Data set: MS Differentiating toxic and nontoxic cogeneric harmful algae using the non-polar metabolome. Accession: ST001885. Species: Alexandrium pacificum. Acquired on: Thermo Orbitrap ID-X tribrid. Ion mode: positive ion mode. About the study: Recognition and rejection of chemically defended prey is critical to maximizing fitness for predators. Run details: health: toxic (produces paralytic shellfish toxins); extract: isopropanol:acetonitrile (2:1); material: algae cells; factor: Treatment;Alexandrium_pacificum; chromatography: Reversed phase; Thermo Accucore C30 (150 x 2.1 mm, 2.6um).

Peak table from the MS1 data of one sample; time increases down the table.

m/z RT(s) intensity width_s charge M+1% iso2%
402.300 138 6.1e5 3 - - -
818.505 138 5.4e5 5 1 59 -
582.509 138 5.1e5 13 1 36 -
596.525 138 4.9e5 11 1 37 -
1008.589 139 9.3e5 5 1 66 20
784.468 139 8.0e5 3 1 32 -
581.401 139 6.5e5 3 2 51 -
798.484 139 6.3e5 3 1 66 -
494.803 139 5.4e5 3 2 71 -
501.811 139 5.3e5 3 2 45 -
892.555 139 4.6e5 3 - - -
714.390 139 4.5e5 3 - - -
772.536 139 4.0e5 3 1 42 -
502.810 139 3.9e5 3 2 55 -
427.303 139 2.4e6 3 1 26 -
353.341 139 2.0e6 4 1 26 -
672.526 139 1.0e6 3 1 29 -
398.399 139 7.2e5 4 1 33 -
559.388 139 5.4e5 3 2 76 -
537.375 139 5.3e5 4 2 49 -
554.478 139 5.2e5 20 - - -
608.375 139 4.6e5 2 - - -
667.418 139 4.5e5 3 1 46 -
422.348 139 4.4e5 3 - - -
387.311 139 4.0e5 3 - - -
628.499 140 9.7e5 3 1 40 -
397.331 140 4.1e5 6 - - -
584.473 140 1.4e6 3 1 34 -
564.462 140 6.3e5 3 1 31 -
515.362 140 4.5e5 3 - - -
924.639 141 6.0e5 4 1 46 -
624.447 141 4.6e5 3 1 49 -
968.664 141 4.0e5 4 1 57 -
887.480 141 3.8e5 4 1 60 -
540.447 142 1.4e6 3 1 31 -
400.426 142 9.4e5 3 1 27 -
414.442 142 6.9e5 3 - - -
910.640 142 5.0e5 4 1 61 -
912.620 142 2.1e6 3 1 58 19
431.384 142 1.5e6 6 1 32 -
